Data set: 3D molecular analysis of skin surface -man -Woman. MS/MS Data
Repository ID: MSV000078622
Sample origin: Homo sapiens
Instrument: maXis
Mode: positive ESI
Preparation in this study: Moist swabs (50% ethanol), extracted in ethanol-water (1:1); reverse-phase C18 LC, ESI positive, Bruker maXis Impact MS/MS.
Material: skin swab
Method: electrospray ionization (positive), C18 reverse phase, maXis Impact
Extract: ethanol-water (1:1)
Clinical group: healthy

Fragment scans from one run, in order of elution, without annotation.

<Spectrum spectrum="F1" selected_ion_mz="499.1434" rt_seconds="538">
<peak_mz>158.961 226.950 227.953 228.960 294.938 295.993 311.219 349.658 362.927 370.313 406.727 430.912 456.127 463.258 466.722 466.834 496.327 497.255</peak_mz>
<int>9.74 100.00 11.18 15.48 12.32 13.18 14.04 11.75 32.96 8.88 12.32 10.60 13.18 14.90 11.75 11.18 16.33 14.33</int>
</Spectrum>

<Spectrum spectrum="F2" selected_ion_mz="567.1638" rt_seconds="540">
<peak_mz>158.964 218.771 226.950 269.714 283.161 293.966 362.183 362.926 382.348 427.342 430.911 431.916 496.153 498.899 520.801 542.969 546.005 553.867</peak_mz>
<int>31.05 17.44 100.00 22.56 23.83 17.44 15.75 51.07 18.30 18.73 71.48 55.32 17.02 20.42 15.75 18.73 18.73 16.17</int>
</Spectrum>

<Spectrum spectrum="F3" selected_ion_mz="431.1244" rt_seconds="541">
<peak_mz>152.921 158.964 226.951 227.124 227.952 256.811 294.933 311.288 320.853 362.924 373.202 383.329 417.218 428.300 429.178 429.236 429.315</peak_mz>
<int>20.36 27.54 100.00 14.37 27.54 11.38 32.93 18.57 18.57 23.95 24.55 26.34 32.93 15.56 18.57 39.53 26.34</int>
</Spectrum>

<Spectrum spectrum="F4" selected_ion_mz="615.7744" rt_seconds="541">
<peak_mz>175.092 197.051 210.143 289.152 309.256 319.241 362.202 427.358 435.994 461.325 467.405 571.980 582.401 583.415 594.643 602.837 607.344 613.338</peak_mz>
<int>63.92 57.36 68.87 63.92 67.20 78.71 70.48 73.76 62.31 75.43 62.31 80.32 75.43 80.32 85.21 62.31 59.00 100.00</int>
</Spectrum>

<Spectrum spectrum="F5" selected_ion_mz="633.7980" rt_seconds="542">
<peak_mz>112.952 117.091 141.175 148.810 177.112 187.095 197.225 226.954 245.134 255.268 262.298 313.307 314.309 362.925 366.756 430.911 607.647 614.080</peak_mz>
<int>27.60 43.22 26.04 26.04 26.55 83.86 41.67 76.55 42.69 67.72 27.60 100.00 33.86 87.49 28.11 47.89 29.68 38.01</int>
</Spectrum>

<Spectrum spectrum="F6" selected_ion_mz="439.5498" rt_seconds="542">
<peak_mz>215.171 273.056 303.120 305.703 310.330 323.861 371.373 373.231 374.886 381.293 381.382 408.179 409.772 434.503 435.295 435.337 437.237 437.332</peak_mz>
<int>54.52 35.05 53.27 42.86 45.45 45.45 23.38 44.15 75.33 35.05 41.56 29.87 33.77 27.26 35.05 32.46 100.00 48.04</int>
</Spectrum>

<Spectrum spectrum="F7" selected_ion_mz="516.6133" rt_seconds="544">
<peak_mz>158.960 174.029 175.133 226.947 242.931 245.066 291.252 329.213 347.159 379.927 380.958 447.909 450.198 484.702 486.996 513.404 513.937 514.420</peak_mz>
<int>42.40 44.58 42.40 93.47 44.58 44.58 57.60 46.74 43.47 45.66 50.00 59.79 43.47 68.47 52.19 100.00 57.60 47.84</int>
</Spectrum>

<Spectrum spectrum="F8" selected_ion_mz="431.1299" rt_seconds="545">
<peak_mz>151.038 158.962 184.887 226.950 240.030 247.974 250.874 294.942 309.281 309.670 362.920 425.309 429.204 429.317 429.447 431.131</peak_mz>
<int>15.72 13.53 12.26 100.00 10.69 6.92 11.32 14.15 11.00 11.32 9.75 3.78 11.00 22.96 15.10 11.63</int>
</Spectrum>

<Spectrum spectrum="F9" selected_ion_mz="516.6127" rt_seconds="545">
<peak_mz>135.002 150.179 162.055 200.948 226.946 235.994 242.924 261.151 265.954 309.985 310.977 353.190 403.243 412.873 449.902 477.309 477.439 514.373</peak_mz>
<int>100.00 48.73 44.99 50.00 50.00 47.49 62.49 46.26 48.73 54.97 52.51 43.75 44.99 57.48 79.96 52.51 43.75 52.51</int>
</Spectrum>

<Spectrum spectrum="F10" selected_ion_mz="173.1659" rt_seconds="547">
<peak_mz>107.968 171.059 171.109</peak_mz>
<int>100.00 63.44 61.01</int>
</Spectrum>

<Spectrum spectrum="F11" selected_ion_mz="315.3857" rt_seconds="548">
<peak_mz>101.963 197.137 205.103 223.975 312.926 313.216 313.249</peak_mz>
<int>84.21 75.47 71.97 86.00 50.89 100.00 63.18</int>
</Spectrum>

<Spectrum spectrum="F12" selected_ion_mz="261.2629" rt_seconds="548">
<peak_mz>127.069 210.787 217.122 259.076 259.113 259.143</peak_mz>
<int>74.60 91.56 52.09 60.54 100.00 83.04</int>
</Spectrum>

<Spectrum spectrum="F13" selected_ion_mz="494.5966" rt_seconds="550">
<peak_mz>95.877 113.154 135.008 158.963 290.967 297.163 320.866 355.844 355.972 419.238 425.170 434.174 440.164 447.854 485.986 491.289 492.447 492.937</peak_mz>
<int>74.60 67.82 69.50 76.28 66.11 96.65 69.50 88.19 76.28 81.42 67.82 74.60 77.99 100.00 76.28 71.21 71.21 84.77</int>
</Spectrum>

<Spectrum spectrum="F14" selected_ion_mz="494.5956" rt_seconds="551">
<peak_mz>158.966 204.132 214.107 216.914 226.950 270.983 273.132 285.821 359.007 362.922 366.176 427.894 430.904 447.243 451.370 455.299 457.267 463.466</peak_mz>
<int>73.21 46.45 47.89 54.90 77.43 73.21 47.89 71.81 52.07 100.00 52.07 50.68 47.89 61.96 60.53 61.96 46.45 49.28</int>
</Spectrum>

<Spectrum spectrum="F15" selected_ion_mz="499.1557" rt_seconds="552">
<peak_mz>91.877 116.005 122.064 158.972 207.988 226.952 227.957 228.956 294.945 346.941 362.927 363.921 430.912 463.288 464.884 468.788 496.273 497.376</peak_mz>
<int>11.62 11.38 14.04 11.87 11.62 100.00 18.40 16.94 19.85 11.14 24.94 10.66 10.41 14.04 12.11 12.35 10.89 53.76</int>
</Spectrum>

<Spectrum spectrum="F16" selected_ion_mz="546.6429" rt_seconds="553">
<peak_mz>129.988 184.885 219.061 226.950 283.722 328.697 341.117 430.912 477.909 481.212 481.286 502.823 503.225 505.285 521.337 543.855 544.330 544.867</peak_mz>
<int>66.08 75.00 66.08 83.92 64.26 69.61 62.50 89.26 71.42 62.50 69.61 100.00 62.50 75.00 85.68 73.18 94.61 78.53</int>
</Spectrum>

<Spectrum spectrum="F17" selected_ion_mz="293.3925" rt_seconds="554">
<peak_mz>90.977 140.109 142.124 147.863 158.943 158.965 159.963 160.132 196.230 226.123 226.944 227.961 250.177 273.216 274.221 276.228 291.148 291.181</peak_mz>
<int>25.31 29.11 31.63 27.84 26.58 55.06 26.58 100.00 24.05 27.21 56.96 24.68 21.52 22.78 35.43 23.42 35.43 18.36</int>
</Spectrum>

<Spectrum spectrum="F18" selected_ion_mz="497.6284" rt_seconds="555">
<peak_mz>158.967 184.891 215.045 226.953 226.998 294.938 317.074 325.904 361.916 362.924 395.110 419.250 431.913 453.369 466.147 475.316 495.343 495.879</peak_mz>
<int>21.63 18.02 21.17 100.00 20.27 17.11 15.76 18.91 15.76 52.69 20.27 26.12 16.66 19.82 17.11 18.02 16.21 19.36</int>
</Spectrum>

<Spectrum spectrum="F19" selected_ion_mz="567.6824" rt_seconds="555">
<peak_mz>80.100 106.949 158.966 188.903 209.765 226.952 227.952 228.954 242.256 263.236 315.062 362.929 401.934 430.914 431.904 498.902 521.528 565.375</peak_mz>
<int>14.93 14.93 44.43 14.93 15.28 56.25 18.05 15.97 19.79 18.75 16.32 45.48 16.66 100.00 16.66 15.28 22.22 23.27</int>
</Spectrum>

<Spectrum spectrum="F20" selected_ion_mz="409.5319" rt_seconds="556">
<peak_mz>135.003 209.040 221.107 226.953 239.736 270.975 271.300 293.702 298.867 318.192 326.993 377.166 377.861 396.163 406.724 407.188 407.199 407.342</peak_mz>
<int>100.00 54.94 49.43 46.14 40.66 43.95 13.18 28.56 49.43 46.14 23.07 45.03 36.26 16.48 36.26 38.44 52.72 42.84</int>
</Spectrum>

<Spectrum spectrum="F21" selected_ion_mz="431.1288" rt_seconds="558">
<peak_mz>158.960 182.961 186.241 198.980 213.075 225.263 226.857 226.950 227.959 229.780 292.973 294.939 320.858 342.195 346.027 362.919 429.317 429.370</peak_mz>
<int>7.18 7.37 7.37 7.73 8.47 6.63 6.45 100.00 9.02 6.26 6.63 11.05 6.81 6.63 10.50 14.18 6.81 6.63</int>
</Spectrum>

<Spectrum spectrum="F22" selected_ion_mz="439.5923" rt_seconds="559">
<peak_mz>103.057 129.114 226.944 232.896 249.104 270.975 309.048 329.166 330.706 371.238 371.874 377.134 395.221 406.230 407.261 413.489 437.233 437.380</peak_mz>
<int>51.49 39.61 28.72 36.63 36.63 31.68 24.76 40.60 47.54 33.68 42.59 32.69 35.65 31.68 42.59 41.59 100.00 36.63</int>
</Spectrum>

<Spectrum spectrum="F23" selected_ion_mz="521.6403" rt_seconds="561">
<peak_mz>125.950 207.167 235.136 250.885 270.965 313.699 320.858 385.175 387.929 388.842 479.327 502.609 507.819 518.850 519.267 519.332 519.381 519.439</peak_mz>
<int>45.33 49.32 62.65 41.34 38.67 69.32 100.00 39.99 46.65 45.33 53.31 49.32 59.98 59.98 61.33 79.97 49.32 61.33</int>
</Spectrum>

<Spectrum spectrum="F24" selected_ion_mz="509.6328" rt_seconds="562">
<peak_mz>105.083 200.949 222.817 263.198 264.183 304.969 309.013 335.984 343.189 420.249 437.280 467.656 476.314 500.528 506.502 507.215 507.326 507.806</peak_mz>
<int>49.43 43.67 44.85 58.60 51.70 48.30 42.53 55.15 42.53 51.70 62.05 59.78 62.05 52.88 44.85 48.30 100.00 95.37</int>
</Spectrum>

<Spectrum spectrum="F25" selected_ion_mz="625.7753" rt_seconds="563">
<peak_mz>137.013 158.965 173.983 206.930 226.949 297.675 406.970 408.270 420.004 422.882 434.788 458.366 527.262 585.461 586.370 622.399 623.375 623.978</peak_mz>
<int>73.68 87.75 82.44 73.68 91.20 71.92 85.94 73.68 77.18 91.20 96.46 73.68 96.46 77.18 80.72 100.00 80.72 89.47</int>
</Spectrum>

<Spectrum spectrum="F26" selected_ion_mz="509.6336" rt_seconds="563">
<peak_mz>101.121 135.003 141.086 152.041 226.950 275.082 302.130 306.911 331.985 375.205 422.213 463.111 507.203 507.241 507.323 507.379 507.480 507.800</peak_mz>
<int>30.70 36.23 40.17 40.96 31.49 41.75 37.80 32.28 33.07 28.35 36.23 42.54 33.07 28.35 100.00 34.65 58.25 31.49</int>
</Spectrum>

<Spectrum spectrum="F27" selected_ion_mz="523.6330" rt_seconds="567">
<peak_mz>134.030 135.006 165.013 226.952 252.868 252.967 298.915 300.983 317.025 317.926 456.835 464.079 505.460 512.377 514.388 520.330 521.176 521.307</peak_mz>
<int>81.09 83.01 90.54 75.44 100.00 64.14 84.86 67.91 71.67 94.31 77.32 83.01 64.14 73.56 67.91 67.91 79.21 71.67</int>
</Spectrum>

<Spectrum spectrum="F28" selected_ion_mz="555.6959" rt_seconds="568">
<peak_mz>89.934 142.939 144.937 217.105 226.952 309.997 351.713 420.894 451.371 512.281 513.283 516.597 539.420 553.274 553.424 553.799 553.883 553.926</peak_mz>
<int>45.47 100.00 44.46 43.45 77.78 43.45 43.45 45.47 55.57 49.49 43.45 46.48 48.48 77.78 83.86 47.50 52.53 76.77</int>
</Spectrum>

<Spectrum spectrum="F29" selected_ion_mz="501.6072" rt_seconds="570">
<peak_mz>135.006 158.967 165.021 186.885 207.186 226.915 226.950 259.016 298.273 362.927 363.935 430.917 431.918 437.232 457.827 498.412 499.286 499.363</peak_mz>
<int>28.81 46.19 25.00 25.54 22.28 23.91 100.00 24.45 22.83 85.30 44.56 48.90 22.83 42.94 23.36 36.96 24.45 42.94</int>
</Spectrum>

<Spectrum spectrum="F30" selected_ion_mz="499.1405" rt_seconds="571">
<peak_mz>90.977 99.958 135.006 158.968 188.092 226.950 227.023 227.955 265.959 270.257 320.864 432.920 463.780 479.809 496.301 497.237 497.323 497.417</peak_mz>
<int>6.95 6.51 8.14 15.53 5.92 66.85 5.33 5.77 6.06 7.40 6.36 5.77 5.03 5.03 6.36 7.69 7.84 100.00</int>
</Spectrum>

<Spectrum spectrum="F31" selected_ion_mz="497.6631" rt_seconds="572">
<peak_mz>158.961 201.076 226.952 227.094 227.952 228.130 237.989 278.917 294.929 362.924 430.913 431.789 434.394 442.882 460.451 495.259 495.410 495.485</peak_mz>
<int>14.78 9.86 100.00 9.86 18.26 11.02 11.02 14.78 11.59 28.41 15.65 12.46 12.46 11.30 11.02 11.30 13.91 10.43</int>
</Spectrum>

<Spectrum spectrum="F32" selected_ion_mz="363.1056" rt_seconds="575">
<peak_mz>90.977 124.037 158.963 195.104 226.952 227.196 227.958 228.831 230.779 252.882 294.928 361.096 361.142 361.183 361.285 361.380</peak_mz>
<int>32.59 5.62 58.45 3.74 100.00 17.22 21.73 4.50 6.37 10.11 16.48 13.49 70.41 21.35 12.36 14.98</int>
</Spectrum>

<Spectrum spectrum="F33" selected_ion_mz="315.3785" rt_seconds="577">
<peak_mz>106.142 270.875 306.786 313.148 313.193 313.338 313.380 315.377</peak_mz>
<int>100.00 42.12 57.90 17.56 82.49 63.19 17.56 84.24</int>
</Spectrum>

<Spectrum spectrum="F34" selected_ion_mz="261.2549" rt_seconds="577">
<peak_mz>92.104 166.148 196.976 259.079 259.118 259.160</peak_mz>
<int>79.47 82.05 51.29 100.00 92.28 94.85</int>
</Spectrum>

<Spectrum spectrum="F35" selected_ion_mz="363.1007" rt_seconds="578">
<peak_mz>98.982 135.006 158.962 160.002 160.970 184.889 226.949 227.203 228.958 278.078 294.946 361.145</peak_mz>
<int>9.92 3.56 29.00 8.14 8.65 4.32 100.00 4.83 13.49 9.16 12.21 14.25</int>
</Spectrum>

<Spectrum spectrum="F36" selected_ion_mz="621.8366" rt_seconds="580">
<peak_mz>127.160 141.163 164.934 175.130 197.226 233.174 255.268 256.286 270.980 280.059 313.308 314.320 371.352 429.388 545.771 588.302 600.712 618.419</peak_mz>
<int>47.75 67.58 45.95 75.68 81.10 61.28 93.70 47.75 54.93 49.56 100.00 49.56 51.37 56.74 45.04 46.85 45.95 50.44</int>
</Spectrum>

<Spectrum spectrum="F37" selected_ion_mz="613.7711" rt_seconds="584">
<peak_mz>124.111 135.002 184.908 226.954 252.872 270.980 282.057 345.074 345.129 406.028 466.489 509.411 574.676 578.364 590.055 611.243 611.887 611.927</peak_mz>
<int>43.32 55.53 39.99 56.68 44.43 66.67 41.11 42.22 43.32 41.11 43.32 39.99 65.56 55.53 100.00 46.64 51.11 39.99</int>
</Spectrum>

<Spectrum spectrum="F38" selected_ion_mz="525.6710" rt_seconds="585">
<peak_mz>184.883 226.951 259.795 319.899 320.867 346.990 361.104 383.223 421.908 435.001 455.339 467.314 481.419 483.342 487.920 507.423 520.718 523.609</peak_mz>
<int>75.52 84.94 67.94 60.41 92.51 79.26 58.52 81.15 77.41 66.05 71.73 92.51 100.00 60.41 83.05 83.05 73.62 75.52</int>
</Spectrum>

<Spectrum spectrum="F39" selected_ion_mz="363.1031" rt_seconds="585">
<peak_mz>120.983 158.062 158.963 184.886 226.950 227.953 228.064 294.888 361.107 361.146</peak_mz>
<int>8.78 8.53 20.94 8.53 100.00 10.08 2.58 13.70 12.40 19.12</int>
</Spectrum>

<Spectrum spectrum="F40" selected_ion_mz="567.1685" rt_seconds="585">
<peak_mz>158.963 218.191 226.041 226.949 267.265 294.940 361.320 362.925 363.320 364.890 430.910 431.916 433.139 467.249 497.384 498.889 564.641 565.625</peak_mz>
<int>29.27 15.54 15.03 100.00 12.43 31.86 11.40 67.09 9.58 10.36 25.39 22.53 12.70 9.33 16.06 11.91 13.73 10.62</int>
</Spectrum>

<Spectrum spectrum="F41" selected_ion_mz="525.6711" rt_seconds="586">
<peak_mz>106.978 156.946 213.163 301.171 320.861 329.978 367.985 380.071 386.984 388.849 403.154 456.861 522.370 522.606 523.000 523.282 523.405 523.613</peak_mz>
<int>32.44 39.45 36.83 27.19 100.00 34.19 45.59 32.44 33.33 40.35 29.82 34.19 35.08 34.19 56.10 32.44 32.44 61.38</int>
</Spectrum>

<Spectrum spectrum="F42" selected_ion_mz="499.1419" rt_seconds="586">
<peak_mz>156.986 158.965 159.972 196.798 203.988 226.951 227.953 293.997 294.936 297.910 308.742 362.928 430.927 463.263 496.294 497.248 497.309 497.372</peak_mz>
<int>8.83 7.56 7.98 8.19 6.72 100.00 8.40 11.77 8.61 7.35 9.66 26.27 7.78 10.08 5.88 7.78 6.09 6.30</int>
</Spectrum>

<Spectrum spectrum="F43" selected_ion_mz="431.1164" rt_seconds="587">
<peak_mz>90.981 92.979 104.035 158.965 160.975 162.047 178.841 226.952 227.957 228.952 242.146 243.045 294.933 347.195 428.235 429.178 429.265 429.314</peak_mz>
<int>8.32 7.94 7.18 6.81 5.86 5.86 8.89 100.00 7.75 8.89 5.67 9.45 6.05 7.18 11.34 10.21 6.43 7.94</int>
</Spectrum>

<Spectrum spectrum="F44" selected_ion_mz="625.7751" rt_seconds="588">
<peak_mz>135.004 220.893 226.947 227.204 245.109 269.967 282.272 336.925 355.014 367.142 451.371 476.231 497.297 591.382 600.065 622.904 623.453 624.072</peak_mz>
<int>42.44 36.68 51.09 32.39 38.86 48.20 35.25 34.54 31.67 31.67 100.00 32.39 32.39 48.20 38.86 35.25 53.24 46.76</int>
</Spectrum>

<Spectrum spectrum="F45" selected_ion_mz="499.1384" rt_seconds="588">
<peak_mz>132.125 158.961 226.951 226.976 227.959 231.062 294.939 295.853 295.942 361.915 362.928 365.885 430.930 433.215 464.284 497.237 497.328 497.365</peak_mz>
<int>4.79 5.82 100.00 8.56 9.02 6.28 10.05 4.68 5.02 5.14 13.12 5.02 5.36 5.02 4.68 9.93 4.57 5.48</int>
</Spectrum>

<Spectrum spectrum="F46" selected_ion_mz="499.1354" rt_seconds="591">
<peak_mz>143.117 158.968 198.964 226.257 226.951 227.949 228.954 245.103 247.955 265.960 317.198 362.921 363.933 388.841 495.834 496.823 497.231 497.413</peak_mz>
<int>7.75 8.24 7.09 7.75 100.00 8.57 7.91 7.25 7.09 7.42 8.57 17.80 6.43 6.92 7.25 8.40 6.76 6.59</int>
</Spectrum>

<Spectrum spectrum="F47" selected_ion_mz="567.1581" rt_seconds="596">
<peak_mz>90.976 146.103 199.094 226.949 229.055 294.934 298.268 310.897 361.015 362.927 362.995 363.932 364.927 430.910 432.922 458.932 565.367 565.404</peak_mz>
<int>10.42 11.72 10.94 100.00 12.50 23.69 10.42 12.24 11.46 66.65 10.94 18.23 9.89 34.89 11.20 16.41 15.37 13.28</int>
</Spectrum>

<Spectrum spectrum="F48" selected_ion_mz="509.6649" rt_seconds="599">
<peak_mz>132.985 135.014 158.958 171.058 255.228 307.096 309.811 327.203 374.863 393.216 428.444 506.259 506.971 507.195 507.297 507.332 507.414 507.791</peak_mz>
<int>22.07 26.90 14.48 30.34 17.24 28.28 16.55 19.30 21.38 22.07 20.00 17.24 24.82 15.86 62.77 100.00 28.96 26.20</int>
</Spectrum>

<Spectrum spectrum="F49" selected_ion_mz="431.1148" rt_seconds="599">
<peak_mz>90.988 158.818 158.965 161.019 166.044 166.974 226.953 227.953 294.941 295.954 298.022 362.686 362.926 363.171 363.942 389.166 429.239 429.319</peak_mz>
<int>9.33 7.43 10.47 8.38 7.24 8.38 100.00 10.47 32.01 7.43 8.57 10.86 34.28 9.52 12.57 7.62 8.76 12.57</int>
</Spectrum>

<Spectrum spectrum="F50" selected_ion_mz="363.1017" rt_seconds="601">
<peak_mz>90.978 158.964 159.008 186.887 226.950 227.241 227.953 297.168 345.029 361.142</peak_mz>
<int>30.20 44.65 18.87 29.57 100.00 6.92 30.20 7.55 28.93 20.75</int>
</Spectrum>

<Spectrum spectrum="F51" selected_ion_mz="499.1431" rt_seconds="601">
<peak_mz>117.094 226.952 228.954 265.962 294.935 320.853 362.928 385.939 386.854 430.919 432.871 456.840 458.956 476.951 497.221 497.318 497.372</peak_mz>
<int>11.15 100.00 10.56 11.73 10.85 10.56 30.49 13.20 10.27 14.95 12.32 14.07 8.80 7.92 12.32 9.97 12.02</int>
</Spectrum>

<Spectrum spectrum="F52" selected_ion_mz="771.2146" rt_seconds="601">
<peak_mz>226.952 294.932 353.156 362.926 383.060 430.932 498.897 634.876 635.010 638.288 702.858 703.865 735.445 738.287 748.539 754.945 755.234 758.218</peak_mz>
<int>100.00 19.53 17.19 44.92 21.09 17.58 36.33 46.88 19.92 16.41 29.30 20.31 18.75 26.17 19.92 24.22 21.48 19.53</int>
</Spectrum>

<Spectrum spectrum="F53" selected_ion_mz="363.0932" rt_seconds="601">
<peak_mz>91.977 95.894 158.965 225.983 226.951 227.950 275.083 294.939 295.934 298.167 306.160 361.055</peak_mz>
<int>16.03 22.52 17.55 13.35 100.00 3.82 15.65 13.35 15.27 13.75 14.50 14.12</int>
</Spectrum>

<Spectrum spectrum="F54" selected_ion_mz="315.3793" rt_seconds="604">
<peak_mz>175.828 195.766 195.838 201.034 201.862 202.232 236.867 265.026 276.061</peak_mz>
<int>75.42 100.00 33.34 63.17 61.41 61.41 73.66 56.15 57.90</int>
</Spectrum>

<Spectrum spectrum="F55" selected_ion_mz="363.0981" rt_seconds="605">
<peak_mz>158.963 205.046 226.951 227.959 361.078 361.116</peak_mz>
<int>37.16 19.26 100.00 13.76 16.05 26.15</int>
</Spectrum>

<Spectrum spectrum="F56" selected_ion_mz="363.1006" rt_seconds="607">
<peak_mz>103.866 158.964 158.993 159.966 171.913 226.951 228.849 240.078 248.848 298.088 307.264 361.152</peak_mz>
<int>5.47 100.00 15.62 12.50 4.69 50.00 6.25 8.59 1.95 14.84 13.28 21.09</int>
</Spectrum>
